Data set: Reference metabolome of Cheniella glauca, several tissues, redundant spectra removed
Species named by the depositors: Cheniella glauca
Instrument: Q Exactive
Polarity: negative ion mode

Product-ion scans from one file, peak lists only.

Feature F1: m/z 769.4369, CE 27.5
strong (>30%): 71.0125 209.1175 277.2169 737.4110 769.4346
medium (5-30%): 59.0125 72.9917 75.0074 78.9577 83.0489 85.0281 87.0073 89.0230 95.0125 99.0075 113.0232 163.1118 171.1018 175.0240 195.1380 227.1281 253.0921 278.2202 293.2122 294.2149 295.2273 296.2310 738.4164

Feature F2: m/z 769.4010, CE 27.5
strong (>30%): 197.1176 209.1176 769.4009
medium (5-30%): 59.0124 61.9870 71.0125 85.0282 101.0232 113.0233 171.1016 179.1069 225.1130 227.1288 253.0916 289.1815 309.2065
weak (<5%): 57.0332 69.0332 75.0074 83.0490 89.0231 99.0075 111.0805 125.0962 163.1123 198.1212 211.1328 291.1960

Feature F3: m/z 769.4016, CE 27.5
strong (>30%): 197.1176 769.4014
medium (5-30%): 59.0125 71.0125 111.0804 171.1020 179.1068 209.1177 211.1339 225.1127 253.0922 309.2069
weak (<5%): 61.9870 69.0333 89.0232 101.0234 113.0234 161.0965 169.1226 198.1212 291.1970

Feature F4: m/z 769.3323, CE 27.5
strong (>30%): 80.9639 769.3322
medium (5-30%): 59.0125 61.9870 71.0125 72.9918 78.9847 79.9560 85.0281 94.9795 96.9589 101.0232 113.0232 119.0492 125.0233 134.9747 148.9905 152.9852 161.0447 164.9854 169.0128 209.1174 225.0069 323.0980
weak (<5%): 87.0075 89.0232 99.0076 206.9958

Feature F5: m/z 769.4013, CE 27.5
strong (>30%): 171.1017 223.1334 327.2175
medium (5-30%): 59.0125 71.0124 85.0281 101.0232 113.0234 195.1382 197.1177 201.1124 205.1229 207.1017 209.1176 211.1335 225.1127 227.1276 229.1436 235.0820 253.0926 289.1807 291.1968 309.2072 459.2235 769.4025
weak (<5%): 69.0333 89.0232 307.1908

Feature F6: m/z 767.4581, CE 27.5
strong (>30%): 211.1334 277.2171
medium (5-30%): 59.0125 235.0819 253.0928 278.2202
weak (<5%): 183.1383

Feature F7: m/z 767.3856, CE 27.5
strong (>30%): 197.1176 223.1334 767.3856
medium (5-30%): 59.0124 61.9869 71.0125 75.0076 83.0490 85.0282 96.9587 99.0074 101.0231 113.0232 125.0962 163.1125 179.1069 185.1178 209.1176 211.1332 221.1177 235.0812 239.1285 253.0923 289.1804 307.1906 309.2059 325.2017
weak (<5%): 69.0331

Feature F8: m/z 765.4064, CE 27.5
strong (>30%): 765.4059
medium (5-30%): 59.0125 71.0125 72.9919 75.0074 85.0282 87.0074 95.0125 99.0075 113.0232 157.0134 195.1379 197.1176 205.1225 223.1332 309.2072
weak (<5%): 57.0330 111.0801 117.0181 171.1015 175.0239 211.1333 221.1178 239.1285 249.0608 291.1971 559.2739 747.3965

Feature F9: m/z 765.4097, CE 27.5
strong (>30%): 80.9639 765.4093
medium (5-30%): 71.0125 78.9847 79.9560 94.9796 134.9746 148.9906 152.9853 164.9855 225.0069
weak (<5%): 125.0234 206.9958 509.1676

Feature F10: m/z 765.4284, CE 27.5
strong (>30%): 211.1333
medium (5-30%): 59.0125 183.1382 212.1367 447.2232

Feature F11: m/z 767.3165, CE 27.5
strong (>30%): 96.9588

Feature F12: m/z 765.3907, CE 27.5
strong (>30%): 209.1176
medium (5-30%): 59.0124 61.9870 71.0123 72.9916 88.9870 96.9587 125.0235 169.0129 210.1209 211.1326 227.1279
weak (<5%): 89.0233 163.1121 171.1014 253.0929
